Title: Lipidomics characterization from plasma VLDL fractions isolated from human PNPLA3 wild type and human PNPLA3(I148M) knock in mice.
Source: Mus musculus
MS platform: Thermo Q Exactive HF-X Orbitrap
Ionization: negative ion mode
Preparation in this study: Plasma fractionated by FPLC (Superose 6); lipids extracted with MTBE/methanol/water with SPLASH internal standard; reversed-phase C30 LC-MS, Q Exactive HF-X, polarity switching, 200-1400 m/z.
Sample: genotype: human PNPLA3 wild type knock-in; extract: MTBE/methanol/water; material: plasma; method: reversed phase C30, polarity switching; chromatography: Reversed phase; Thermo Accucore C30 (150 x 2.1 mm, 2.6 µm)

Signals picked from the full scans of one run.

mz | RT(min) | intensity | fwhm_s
467.9477 | 23.81 | 1.0e5 | 25
266.9101 | 23.81 | 8.2e4 | 10
327.0924 | 23.81 | 8.2e4 | 8
542.4862 | 23.83 | 8.6e4 | 30
219.1094 | 23.83 | 7.0e4 | 7
297.1531 | 23.83 | 6.7e4 | 6
656.9483 | 23.83 | 6.4e4 | 7
490.8585 | 23.83 | 6.0e4 | 7
247.0939 | 23.84 | 1.1e5 | 8
221.1542 | 23.84 | 7.7e4 | 15
224.8657 | 23.86 | 1.7e5 | 31
278.1109 | 23.86 | 1.2e5 | 23
253.0889 | 23.86 | 1.2e5 | 23
401.9257 | 23.86 | 9.1e4 | 22
385.9390 | 23.86 | 8.2e4 | 5
508.8934 | 23.86 | 7.4e4 | 9
285.9672 | 23.87 | 1.2e5 | 17
779.7484 | 23.87 | 7.4e4 | 4
793.6288 | 23.89 | 9.2e4 | 8
264.9342 | 23.89 | 9.1e4 | 14
402.9848 | 23.89 | 8.9e4 | 11
365.1350 | 23.89 | 7.4e4 | 8
378.9183 | 23.90 | 9.7e4 | 19
239.0732 | 23.90 | 8.4e4 | 4
341.1579 | 23.90 | 7.2e4 | 8
229.9373 | 23.92 | 8.3e4 | 23
231.0484 | 23.92 | 8.2e4 | 19
213.0990 | 23.93 | 8.2e4 | 5
332.9223 | 23.93 | 7.3e4 | 17
835.8109 | 23.93 | 7.1e4 | 9
375.1642 | 23.95 | 9.0e4 | 7
586.9032 | 23.95 | 8.9e4 | 5
250.1590 | 23.96 | 8.8e4 | 19
551.5416 | 23.96 | 8.6e4 | 7
344.0907 | 23.96 | 8.4e4 | 16
421.9423 | 23.96 | 7.8e4 | 13
301.0766 | 23.96 | 7.5e4 | 6
514.9215 | 23.98 | 1.1e5 | 30
249.1169 | 23.98 | 1.0e5 | 6
492.8556 | 23.98 | 9.1e4 | 13
622.8614 | 23.98 | 7.4e4 | 9
362.8761 | 23.99 | 8.5e4 | 8
719.5869 | 23.99 | 8.4e4 | 12
567.5362 | 23.99 | 7.4e4 | 5
334.0263 | 23.99 | 7.0e4 | 5
208.0493 | 23.99 | 6.2e4 | 4
724.6897 | 24.00 | 1.0e5 | 12
358.0872 | 24.00 | 8.7e4 | 6
852.9648 | 24.00 | 8.2e4 | 13
399.1501 | 24.00 | 7.8e4 | 10
724.8735 | 24.02 | 1.1e5 | 17
458.8947 | 24.02 | 8.2e4 | 26
863.8436 | 24.02 | 8.0e4 | 8
840.9468 | 24.03 | 1.0e5 | 5
779.7493 | 24.03 | 9.8e4 | 11
535.9344 | 24.03 | 8.0e4 | 13
854.9597 | 24.03 | 6.9e4 | 10
276.1037 | 24.06 | 9.7e4 | 9
356.9799 | 24.06 | 6.4e4 | 8
213.0990 | 24.08 | 8.2e4 | 4
556.8714 | 24.08 | 8.1e4 | 16
228.9807 | 24.08 | 6.5e4 | 7
510.4971 | 24.09 | 7.0e4 | 8
278.1109 | 24.11 | 1.6e5 | 4
565.5568 | 24.11 | 9.9e4 | 35
544.9669 | 24.11 | 8.8e4 | 22
383.3532 | 24.11 | 7.7e4 | 15
317.9655 | 24.12 | 1.0e5 | 31
230.0412 | 24.12 | 1.0e5 | 84
231.0484 | 24.12 | 9.8e4 | 11
542.4862 | 24.12 | 8.0e4 | 18
266.9106 | 24.12 | 7.4e4 | 9
758.9432 | 24.12 | 7.2e4 | 5
250.9643 | 24.14 | 1.2e5 | 25
401.9258 | 24.14 | 9.1e4 | 14
807.7811 | 24.14 | 9.1e4 | 10
508.8935 | 24.14 | 7.5e4 | 17
300.9761 | 24.14 | 6.9e4 | 6
295.0155 | 24.14 | 6.0e4 | 10
793.6300 | 24.15 | 9.2e4 | 8
243.0603 | 24.18 | 1.4e5 | 86
622.8612 | 24.18 | 1.1e5 | 16
472.9361 | 24.18 | 9.7e4 | 16
358.0868 | 24.18 | 9.6e4 | 14
250.9806 | 24.21 | 1.1e5 | 53
236.1056 | 24.24 | 1.1e5 | 20
262.9894 | 24.24 | 1.1e5 | 54
327.0925 | 24.24 | 1.0e5 | 7
756.9459 | 24.24 | 9.1e4 | 24
514.9213 | 24.24 | 9.0e4 | 28
570.5166 | 24.24 | 9.0e4 | 8
719.5875 | 24.24 | 8.8e4 | 6
224.8623 | 24.25 | 1.8e5 | 22
798.6069 | 24.25 | 1.5e5 | 92
620.8643 | 24.25 | 1.2e5 | 51
529.4714 | 24.25 | 9.8e4 | 18
511.4736 | 24.25 | 9.1e4 | 15
385.1343 | 24.25 | 8.6e4 | 6
227.1151 | 24.25 | 8.5e4 | 12
202.9178 | 24.25 | 8.5e4 | 31
489.9296 | 24.25 | 7.0e4 | 7
249.0228 | 24.27 | 1.4e5 | 9
344.0909 | 24.27 | 8.2e4 | 14
539.5057 | 24.27 | 7.7e4 | 17
304.1267 | 24.28 | 1.1e5 | 13
301.5262 | 24.28 | 9.3e4 | 44
551.5415 | 24.28 | 9.2e4 | 4
399.9599 | 24.28 | 9.2e4 | 18
835.8116 | 24.28 | 8.9e4 | 6
362.8760 | 24.28 | 8.7e4 | 15
542.8551 | 24.28 | 6.6e4 | 20
572.8876 | 24.30 | 1.1e5 | 53
724.6899 | 24.30 | 9.5e4 | 17
208.0494 | 24.30 | 8.3e4 | 15
294.1792 | 24.31 | 1.1e5 | 60
262.1237 | 24.31 | 9.8e4 | 32
763.6043 | 24.31 | 7.7e4 | 10
381.1519 | 24.31 | 7.3e4 | 8
568.8917 | 24.31 | 7.1e4 | 10
578.8691 | 24.31 | 6.5e4 | 4
208.0724 | 24.33 | 8.8e4 | 13
606.8487 | 24.33 | 8.5e4 | 39
300.9762 | 24.33 | 7.0e4 | 6
793.6297 | 24.34 | 1.0e5 | 16
385.9391 | 24.35 | 1.0e5 | 11
468.4509 | 24.35 | 9.8e4 | 16
384.0835 | 24.35 | 8.0e4 | 24
341.1587 | 24.35 | 7.5e4 | 5
334.0263 | 24.37 | 1.1e5 | 13
525.4707 | 24.37 | 8.2e4 | 6
229.1309 | 24.37 | 6.6e4 | 5
394.9762 | 24.37 | 6.0e4 | 11
507.8767 | 24.38 | 8.4e4 | 17
472.9115 | 24.38 | 7.0e4 | 8
331.1128 | 24.40 | 1.1e5 | 54
333.9384 | 24.40 | 1.1e5 | 8
399.1500 | 24.40 | 9.5e4 | 6
557.5022 | 24.40 | 8.4e4 | 5
588.8358 | 24.40 | 8.4e4 | 15
246.1210 | 24.41 | 1.1e5 | 14
427.1562 | 24.41 | 1.1e5 | 38
249.1171 | 24.41 | 1.0e5 | 32
371.1687 | 24.41 | 9.0e4 | 11
236.9298 | 24.44 | 1.3e5 | 110
225.8969 | 24.44 | 1.2e5 | 45
248.8265 | 24.44 | 1.1e5 | 19
586.9034 | 24.44 | 9.5e4 | 38
253.0890 | 24.44 | 8.4e4 | 4
229.9375 | 24.44 | 7.7e4 | 10
456.8975 | 24.46 | 8.6e4 | 7
467.9480 | 24.47 | 1.0e5 | 28
535.9349 | 24.47 | 1.0e5 | 4
313.0465 | 24.49 | 1.1e5 | 84
250.1591 | 24.49 | 1.0e5 | 25
236.1055 | 24.49 | 9.6e4 | 14
304.1264 | 24.49 | 9.5e4 | 26
863.8432 | 24.49 | 9.2e4 | 7
213.0990 | 24.50 | 1.0e5 | 65
482.4663 | 24.50 | 9.5e4 | 8
529.4708 | 24.50 | 6.6e4 | 12
367.9071 | 24.52 | 9.7e4 | 13
285.9674 | 24.52 | 8.6e4 | 10
522.9106 | 24.52 | 8.2e4 | 8
466.9448 | 24.52 | 6.8e4 | 14
511.4737 | 24.53 | 1.1e5 | 17
490.9626 | 24.53 | 7.4e4 | 17
625.5771 | 24.54 | 9.9e4 | 7
756.9454 | 24.54 | 9.4e4 | 5
521.9141 | 24.54 | 7.7e4 | 10
249.0014 | 24.56 | 2.7e5 | 10
702.5880 | 24.56 | 1.3e5 | 24
323.0365 | 24.56 | 8.7e4 | 8
578.8694 | 24.56 | 7.9e4 | 12
239.1292 | 24.56 | 6.4e4 | 10
551.5412 | 24.57 | 1.3e5 | 40
248.7298 | 24.57 | 1.3e5 | 15
257.1254 | 24.57 | 8.7e4 | 17
570.5169 | 24.57 | 7.6e4 | 7
597.5456 | 24.59 | 1.2e5 | 29
763.6061 | 24.59 | 8.1e4 | 7
385.9391 | 24.60 | 1.4e5 | 21
248.8277 | 24.60 | 1.2e5 | 12
247.0940 | 24.60 | 9.9e4 | 16
314.1088 | 24.60 | 8.5e4 | 6
386.1298 | 24.62 | 1.1e5 | 68
276.1037 | 24.62 | 8.8e4 | 14
472.9106 | 24.62 | 8.2e4 | 7
535.9350 | 24.62 | 6.7e4 | 7
468.4503 | 24.62 | 6.6e4 | 6
249.0022 | 24.63 | 2.5e5 | 3
230.0411 | 24.63 | 1.0e5 | 14
290.1107 | 24.63 | 8.9e4 | 7
534.9312 | 24.63 | 6.3e4 | 5
570.8901 | 24.65 | 1.3e5 | 83
458.8946 | 24.65 | 8.8e4 | 41
421.9426 | 24.65 | 7.1e4 | 6
399.1498 | 24.65 | 6.6e4 | 10
249.1496 | 24.66 | 9.6e4 | 17
378.9184 | 24.68 | 1.1e5 | 38
334.9975 | 24.68 | 9.6e4 | 11
221.1541 | 24.68 | 9.5e4 | 6
224.8657 | 24.69 | 1.9e5 | 49
544.9668 | 24.69 | 1.2e5 | 37
713.6211 | 24.69 | 1.1e5 | 43
200.9190 | 24.69 | 1.1e5 | 41
249.0229 | 24.69 | 1.0e5 | 20
482.4663 | 24.69 | 8.5e4 | 9
586.8379 | 24.70 | 8.8e4 | 23
807.7787 | 24.70 | 7.7e4 | 4
719.5869 | 24.70 | 7.4e4 | 12
292.0902 | 24.72 | 1.1e5 | 23
556.8711 | 24.72 | 1.0e5 | 17
317.9656 | 24.72 | 9.9e4 | 10
294.0975 | 24.72 | 9.4e4 | 5
249.1201 | 24.72 | 9.4e4 | 6
273.1205 | 24.73 | 1.2e5 | 46
248.8295 | 24.73 | 1.1e5 | 10
315.1427 | 24.73 | 8.4e4 | 15
208.0725 | 24.73 | 8.3e4 | 3
737.5809 | 24.73 | 7.7e4 | 14
303.1316 | 24.75 | 9.3e4 | 6
286.1158 | 24.75 | 8.9e4 | 18
208.0493 | 24.75 | 8.0e4 | 26
258.1213 | 24.75 | 7.1e4 | 3
356.9794 | 24.75 | 7.1e4 | 11
231.0485 | 24.76 | 1.2e5 | 25
457.1668 | 24.76 | 1.0e5 | 6
570.5163 | 24.76 | 7.4e4 | 9
248.9373 | 24.78 | 1.6e5 | 9
249.1164 | 24.78 | 1.1e5 | 4
565.5566 | 24.78 | 1.0e5 | 11
486.4232 | 24.78 | 9.8e4 | 24
248.9325 | 24.78 | 9.8e4 | 8
514.9212 | 24.78 | 9.5e4 | 7
840.9455 | 24.78 | 8.2e4 | 8
229.1081 | 24.78 | 8.0e4 | 25
507.2075 | 24.79 | 1.7e5 | 47
625.5765 | 24.79 | 8.2e4 | 12
255.1096 | 24.79 | 8.0e4 | 5
510.4969 | 24.79 | 7.6e4 | 7
229.9159 | 24.79 | 7.4e4 | 7
327.0927 | 24.79 | 6.5e4 | 8
250.9806 | 24.81 | 1.2e5 | 27
384.9485 | 24.81 | 1.1e5 | 139
221.1541 | 24.81 | 7.7e4 | 13
314.1087 | 24.81 | 7.6e4 | 4
719.5877 | 24.82 | 1.4e5 | 6
798.6065 | 24.84 | 1.3e5 | 32
724.6898 | 24.84 | 1.2e5 | 27
403.0929 | 24.85 | 2.4e5 | 79
668.6274 | 24.85 | 1.4e5 | 145
236.1056 | 24.85 | 1.2e5 | 31
696.6585 | 24.85 | 1.1e5 | 11
250.9643 | 24.85 | 8.6e4 | 12
467.9478 | 24.87 | 1.5e5 | 16
371.1688 | 24.87 | 1.1e5 | 9
510.8819 | 24.87 | 8.3e4 | 33
317.0822 | 24.87 | 8.0e4 | 4
384.0837 | 24.87 | 7.5e4 | 15
736.5856 | 24.88 | 8.9e4 | 39
482.4665 | 24.88 | 8.0e4 | 8
622.8613 | 24.88 | 7.0e4 | 10
428.1012 | 24.89 | 1.1e5 | 49
400.1083 | 24.89 | 8.6e4 | 13
249.2140 | 24.91 | 9.6e4 | 14
248.7298 | 24.92 | 1.2e5 | 17
439.8888 | 24.92 | 1.1e5 | 53
346.8720 | 24.94 | 1.2e5 | 19
253.0889 | 24.94 | 9.1e4 | 10
574.8844 | 24.94 | 7.0e4 | 6
586.9029 | 24.95 | 8.4e4 | 11
525.4708 | 24.97 | 6.8e4 | 11
294.9822 | 24.98 | 2.4e5 | 49
468.4505 | 24.98 | 9.8e4 | 17
212.9789 | 25.00 | 2.4e5 | 53
793.6300 | 25.00 | 1.2e5 | 24
249.1496 | 25.00 | 9.5e4 | 8
230.0412 | 25.00 | 9.0e4 | 26
557.8338 | 25.03 | 1.3e5 | 14
202.9178 | 25.03 | 9.9e4 | 18
378.9185 | 25.03 | 8.2e4 | 17
313.0466 | 25.04 | 9.8e4 | 23
307.1091 | 25.04 | 8.3e4 | 11
508.8936 | 25.04 | 8.2e4 | 15
402.9847 | 25.04 | 6.3e4 | 5
838.9483 | 25.05 | 1.7e5 | 130
537.5257 | 25.05 | 1.2e5 | 58
719.5872 | 25.05 | 1.1e5 | 11
399.1499 | 25.05 | 7.0e4 | 5
343.1737 | 25.05 | 6.2e4 | 8
208.0495 | 25.05 | 6.0e4 | 11
852.9647 | 25.07 | 9.0e4 | 23
365.1352 | 25.07 | 8.0e4 | 10
453.1361 | 25.07 | 6.5e4 | 11
308.9163 | 25.07 | 6.2e4 | 10
814.6017 | 25.08 | 1.7e5 | 96
248.7297 | 25.08 | 1.2e5 | 15
608.8467 | 25.08 | 1.1e5 | 8
244.1066 | 25.08 | 8.9e4 | 31
510.4972 | 25.08 | 7.4e4 | 8
427.1564 | 25.10 | 9.9e4 | 10
606.8490 | 25.10 | 8.8e4 | 24
588.8348 | 25.10 | 6.1e4 | 9
249.1167 | 25.11 | 1.1e5 | 11
622.8613 | 25.11 | 8.1e4 | 4
492.8560 | 25.11 | 7.8e4 | 11
737.5807 | 25.11 | 7.3e4 | 9
556.8712 | 25.11 | 6.7e4 | 5
466.9450 | 25.11 | 6.6e4 | 10
255.1098 | 25.13 | 6.8e4 | 9
248.9449 | 25.14 | 2.8e5 | 5
243.0602 | 25.14 | 1.2e5 | 16
536.8639 | 25.14 | 1.0e5 | 10
344.0907 | 25.16 | 1.0e5 | 40
221.1540 | 25.16 | 9.0e4 | 10
482.4662 | 25.16 | 7.7e4 | 5
454.4356 | 25.16 | 7.1e4 | 7
920.9542 | 25.16 | 6.2e4 | 7
248.9492 | 25.17 | 2.1e5 | 26
247.0939 | 25.17 | 1.0e5 | 26
696.6585 | 25.17 | 9.3e4 | 16
300.9760 | 25.17 | 8.5e4 | 8
500.9066 | 25.19 | 1.1e5 | 26
250.9642 | 25.19 | 9.6e4 | 8
625.5774 | 25.19 | 8.9e4 | 10
551.5417 | 25.19 | 8.0e4 | 10
385.1475 | 25.19 | 6.7e4 | 6
586.8372 | 25.20 | 1.3e5 | 18
262.9895 | 25.20 | 1.0e5 | 18
229.1079 | 25.20 | 8.3e4 | 21
468.4507 | 25.20 | 8.0e4 | 8
212.9875 | 25.20 | 6.0e4 | 5
224.8620 | 25.22 | 1.7e5 | 22
565.5567 | 25.22 | 1.2e5 | 17
249.1191 | 25.22 | 9.6e4 | 32
248.8289 | 25.23 | 1.2e5 | 9
752.7204 | 25.23 | 1.0e5 | 5
702.5872 | 25.23 | 6.9e4 | 7
301.0767 | 25.23 | 6.6e4 | 11
249.0014 | 25.24 | 2.5e5 | 5
246.1210 | 25.24 | 7.6e4 | 11
301.5279 | 25.24 | 6.4e4 | 12
535.9353 | 25.24 | 6.1e4 | 8
891.8740 | 25.24 | 6.0e4 | 5
510.8822 | 25.27 | 1.4e5 | 12
327.0925 | 25.29 | 8.6e4 | 9
278.1108 | 25.30 | 1.9e5 | 14
208.0725 | 25.30 | 1.1e5 | 43
400.1081 | 25.30 | 7.0e4 | 8
253.0888 | 25.32 | 1.9e5 | 12
248.9451 | 25.32 | 1.6e5 | 5
314.1087 | 25.32 | 1.1e5 | 25
202.9179 | 25.32 | 1.0e5 | 16
219.1094 | 25.32 | 9.9e4 | 10
245.1254 | 25.32 | 9.2e4 | 6
578.8692 | 25.32 | 7.8e4 | 6
303.1317 | 25.32 | 7.2e4 | 12
231.0485 | 25.32 | 6.8e4 | 13
371.9013 | 25.33 | 3.0e5 | 9
724.8736 | 25.33 | 2.2e5 | 5
792.8597 | 25.33 | 1.6e5 | 5
356.1193 | 25.33 | 1.6e5 | 7
311.0975 | 25.33 | 1.5e5 | 5
276.1313 | 25.33 | 9.4e4 | 6
216.1123 | 25.33 | 9.2e4 | 8
313.1134 | 25.33 | 7.3e4 | 6
355.1242 | 25.33 | 6.7e4 | 6
276.1034 | 25.33 | 6.2e4 | 6
299.1476 | 25.35 | 2.5e5 | 7
415.1570 | 25.35 | 2.5e5 | 8
439.8891 | 25.35 | 2.1e5 | 8
258.1209 | 25.35 | 2.0e5 | 7
397.1460 | 25.35 | 1.8e5 | 7
347.1689 | 25.35 | 1.7e5 | 6
295.0159 | 25.35 | 1.7e5 | 8
315.1425 | 25.35 | 1.6e5 | 8
367.9069 | 25.35 | 1.6e5 | 12
373.1846 | 25.35 | 1.6e5 | 5
287.1477 | 25.35 | 1.3e5 | 5
582.8803 | 25.35 | 1.3e5 | 7
385.1465 | 25.35 | 1.2e5 | 7
468.8969 | 25.35 | 1.2e5 | 9
401.1413 | 25.35 | 1.1e5 | 12
311.1477 | 25.35 | 1.1e5 | 6
304.1265 | 25.35 | 1.1e5 | 29
385.9393 | 25.35 | 1.1e5 | 24
268.9072 | 25.35 | 1.1e5 | 6
441.1716 | 25.35 | 1.0e5 | 7
334.8976 | 25.35 | 9.5e4 | 9
430.9909 | 25.35 | 9.0e4 | 6
370.1844 | 25.35 | 8.9e4 | 5
323.1474 | 25.35 | 8.4e4 | 5
672.8605 | 25.35 | 7.8e4 | 6
435.8947 | 25.35 | 7.5e4 | 10
262.1173 | 25.35 | 7.4e4 | 5
332.9223 | 25.36 | 2.2e5 | 5
446.9058 | 25.36 | 2.1e5 | 5
272.1370 | 25.36 | 2.0e5 | 6
333.1532 | 25.36 | 1.8e5 | 7
411.1613 | 25.36 | 1.8e5 | 7
